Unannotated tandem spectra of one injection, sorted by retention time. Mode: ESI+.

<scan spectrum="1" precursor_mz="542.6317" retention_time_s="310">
<m_z>133.087 140.032 144.077 166.089 177.111 188.101 210.114 218.093 221.138 232.125 233.071 262.122 277.095 404.490 515.283 540.623 540.959 542.630</m_z>
<rel>8 3 12 11 12 4 7 9 6 6 4 5 4 4 3 18 27 100</rel>
</scan>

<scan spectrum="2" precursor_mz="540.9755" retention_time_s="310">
<m_z>131.058 133.087 144.077 152.060 161.065 166.089 177.113 188.105 199.090 210.119 218.102 221.141 232.134 233.070 254.143 262.119 276.162 277.091 507.258</m_z>
<rel>26 67 100 30 25 75 79 34 36 31 29 29 33 26 25 39 22 42 31</rel>
</scan>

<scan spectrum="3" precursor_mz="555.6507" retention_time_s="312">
<m_z>133.088 144.078 152.061 155.098 162.039 166.090 177.110 188.101 189.041 210.116 221.141 232.130 243.127 277.094 303.116 419.227</m_z>
<rel>81 100 28 34 33 41 96 39 28 36 51 32 36 36 23 29</rel>
</scan>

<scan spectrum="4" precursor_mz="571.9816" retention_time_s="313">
<m_z>133.086 144.077 166.090 177.112 188.104 196.084 221.142 233.068 479.244 560.293 569.974 570.313 571.981</m_z>
<rel>12 9 12 6 8 4 3 4 3 3 29 22 100</rel>
</scan>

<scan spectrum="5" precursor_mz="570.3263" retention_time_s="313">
<m_z>133.086 139.033 144.076 152.057 166.089 177.115 188.104 207.010 210.113 218.100 232.129 233.071 240.116 262.125 277.094 331.169</m_z>
<rel>100 27 55 21 96 38 24 21 23 19 21 19 25 19 24 23</rel>
</scan>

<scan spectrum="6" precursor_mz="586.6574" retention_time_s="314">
<m_z>133.086 144.077 166.090 177.114 188.104 196.085 210.114 232.129 233.066 243.120 435.221 584.652 584.989 586.657</m_z>
<rel>9 15 10 16 4 4 6 3 4 4 4 22 20 100</rel>
</scan>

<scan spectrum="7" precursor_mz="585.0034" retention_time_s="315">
<m_z>133.086 144.076 166.090 177.114 188.103 210.123 251.073 262.121 265.162 277.102 375.191 569.976 570.307</m_z>
<rel>86 100 93 49 27 22 28 35 23 25 20 26 22</rel>
</scan>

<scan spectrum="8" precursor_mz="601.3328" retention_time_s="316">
<m_z>133.087 134.094 144.076 166.089 177.110 188.102 196.086 218.100 221.140 599.323 599.664 601.333</m_z>
<rel>10 4 14 14 12 5 4 6 5 17 12 100</rel>
</scan>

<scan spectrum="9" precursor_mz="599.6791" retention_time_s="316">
<m_z>102.070 124.080 133.086 144.077 146.094 166.089 177.111 188.102 189.045 210.117 221.135 254.143 265.169</m_z>
<rel>24 31 100 75 26 44 59 71 23 42 23 26 39</rel>
</scan>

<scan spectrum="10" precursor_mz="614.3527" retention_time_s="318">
<m_z>102.069 124.081 133.089 144.076 146.096 166.089 177.112 218.098 221.138 232.128 481.267</m_z>
<rel>29 59 55 100 24 63 72 27 32 30 32</rel>
</scan>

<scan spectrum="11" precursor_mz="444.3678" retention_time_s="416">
<m_z>99.045 109.100 121.101 133.106 135.117 147.118 151.149 161.132 245.228 307.263 308.267 325.274 326.279 444.368</m_z>
<rel>8 15 8 9 8 7 6 7 12 100 28 16 9 47</rel>
</scan>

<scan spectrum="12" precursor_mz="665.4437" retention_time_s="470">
<m_z>665.444</m_z>
<rel>100</rel>
</scan>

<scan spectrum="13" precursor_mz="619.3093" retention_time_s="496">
<m_z>499.360 500.369 617.362 619.310</m_z>
<rel>12 5 10 100</rel>
</scan>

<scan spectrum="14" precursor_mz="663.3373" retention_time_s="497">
<m_z>543.382 663.337</m_z>
<rel>6 100</rel>
</scan>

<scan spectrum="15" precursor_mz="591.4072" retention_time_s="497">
<m_z>591.407</m_z>
<rel>100</rel>
</scan>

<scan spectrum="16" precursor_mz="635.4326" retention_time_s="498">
<m_z>635.432 635.910</m_z>
<rel>100 6</rel>
</scan>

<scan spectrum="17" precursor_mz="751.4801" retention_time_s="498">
<m_z>371.165 751.480</m_z>
<rel>4 100</rel>
</scan>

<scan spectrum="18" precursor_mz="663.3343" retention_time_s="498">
<m_z>228.204 339.155 543.392 663.336</m_z>
<rel>6 7 8 100</rel>
</scan>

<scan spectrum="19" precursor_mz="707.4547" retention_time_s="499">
<m_z>228.208 707.453</m_z>
<rel>3 100</rel>
</scan>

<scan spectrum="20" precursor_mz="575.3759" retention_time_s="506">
<m_z>574.342 574.393 575.377</m_z>
<rel>5 6 100</rel>
</scan>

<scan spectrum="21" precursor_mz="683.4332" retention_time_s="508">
<m_z>683.431</m_z>
<rel>100</rel>
</scan>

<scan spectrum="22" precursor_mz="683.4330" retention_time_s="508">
<m_z>597.319 683.433</m_z>
<rel>2 100</rel>
</scan>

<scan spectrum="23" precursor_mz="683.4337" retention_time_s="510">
<m_z>683.432</m_z>
<rel>100</rel>
</scan>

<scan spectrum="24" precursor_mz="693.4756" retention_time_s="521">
<m_z>133.084 693.476</m_z>
<rel>1 100</rel>
</scan>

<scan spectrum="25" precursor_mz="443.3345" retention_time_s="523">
<m_z>283.263 284.267 323.291 441.314 443.335</m_z>
<rel>6 9 5 13 100</rel>
</scan>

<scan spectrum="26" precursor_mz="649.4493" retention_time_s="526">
<m_z>649.448</m_z>
<rel>100</rel>
</scan>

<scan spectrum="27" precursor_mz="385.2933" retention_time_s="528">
<m_z>297.278 298.282 324.324 325.330 327.292 385.292</m_z>
<rel>20 5 9 5 3 100</rel>
</scan>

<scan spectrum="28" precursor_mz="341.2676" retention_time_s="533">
<m_z>339.340 341.267</m_z>
<rel>2 100</rel>
</scan>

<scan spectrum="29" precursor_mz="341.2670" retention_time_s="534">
<m_z>341.266</m_z>
<rel>100</rel>
</scan>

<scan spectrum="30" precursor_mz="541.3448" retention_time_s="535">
<m_z>133.085 166.093 215.129 340.319 541.344</m_z>
<rel>6 5 6 6 100</rel>
</scan>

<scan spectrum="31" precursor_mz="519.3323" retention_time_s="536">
<m_z>133.086 144.077 166.090 188.106 218.061 377.221 385.177 433.172 481.252 516.305 517.370 519.333</m_z>
<rel>4 9 7 7 4 5 5 5 4 5 38 100</rel>
</scan>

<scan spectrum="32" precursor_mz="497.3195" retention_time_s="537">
<m_z>133.086 144.077 166.091 333.195 437.221 497.320</m_z>
<rel>7 5 5 5 4 100</rel>
</scan>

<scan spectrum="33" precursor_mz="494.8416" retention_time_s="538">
<m_z>177.116 289.168 333.187 377.212 427.212</m_z>
<rel>95 77 100 90 79</rel>
</scan>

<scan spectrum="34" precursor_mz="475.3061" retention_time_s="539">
<m_z>133.084 144.076 177.112 472.801 473.349 475.306</m_z>
<rel>11 7 5 5 39 100</rel>
</scan>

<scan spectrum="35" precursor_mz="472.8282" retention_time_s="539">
<m_z>133.086 144.074 166.094 333.188</m_z>
<rel>42 100 60 51</rel>
</scan>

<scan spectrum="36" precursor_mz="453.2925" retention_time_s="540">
<m_z>453.292</m_z>
<rel>100</rel>
</scan>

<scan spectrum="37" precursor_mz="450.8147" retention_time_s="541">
<m_z>177.108</m_z>
<rel>100</rel>
</scan>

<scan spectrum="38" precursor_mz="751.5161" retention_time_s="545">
<m_z>751.516</m_z>
<rel>100</rel>
</scan>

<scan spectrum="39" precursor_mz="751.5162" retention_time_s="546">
<m_z>751.516</m_z>
<rel>100</rel>
</scan>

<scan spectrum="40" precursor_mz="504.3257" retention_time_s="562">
<m_z>115.961 133.086 144.075 177.115 393.343 504.323</m_z>
<rel>4 3 8 5 4 100</rel>
</scan>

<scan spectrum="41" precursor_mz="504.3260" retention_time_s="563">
<m_z>115.964 133.087 144.077 177.109 209.086 289.161 501.379 502.387 504.325</m_z>
<rel>6 6 5 6 6 6 9 5 100</rel>
</scan>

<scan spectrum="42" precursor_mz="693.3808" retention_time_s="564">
<m_z>691.360 691.461 693.381</m_z>
<rel>11 26 100</rel>
</scan>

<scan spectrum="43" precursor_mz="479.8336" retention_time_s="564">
<m_z>133.088 144.078 177.113 289.162 310.313 333.185 377.213</m_z>
<rel>100 40 74 61 40 46 45</rel>
</scan>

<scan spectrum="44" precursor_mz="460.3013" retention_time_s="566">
<m_z>333.186 457.339 458.355 460.302</m_z>
<rel>12 19 8 100</rel>
</scan>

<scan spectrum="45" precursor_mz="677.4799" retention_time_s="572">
<m_z>677.480</m_z>
<rel>100</rel>
</scan>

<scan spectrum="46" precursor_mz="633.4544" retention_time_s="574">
<m_z>133.087 633.455</m_z>
<rel>2 100</rel>
</scan>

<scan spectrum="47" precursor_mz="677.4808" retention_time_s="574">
<m_z>283.263 677.482</m_z>
<rel>2 100</rel>
</scan>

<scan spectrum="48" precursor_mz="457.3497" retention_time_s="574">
<m_z>315.989 352.353 457.349</m_z>
<rel>4 6 100</rel>
</scan>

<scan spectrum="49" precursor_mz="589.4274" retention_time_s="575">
<m_z>589.429</m_z>
<rel>100</rel>
</scan>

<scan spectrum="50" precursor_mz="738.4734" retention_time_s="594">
<m_z>133.087 144.076 177.113 188.101 735.967 738.471</m_z>
<rel>7 10 11 6 6 100</rel>
</scan>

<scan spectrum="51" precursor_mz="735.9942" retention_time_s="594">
<m_z>133.087 144.076 166.089 177.115 188.099 312.302 419.227 421.244</m_z>
<rel>78 87 53 100 47 46 40 42</rel>
</scan>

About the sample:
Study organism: Homo sapiens
Mass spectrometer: maXis
Run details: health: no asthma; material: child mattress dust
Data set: Mattress Dust
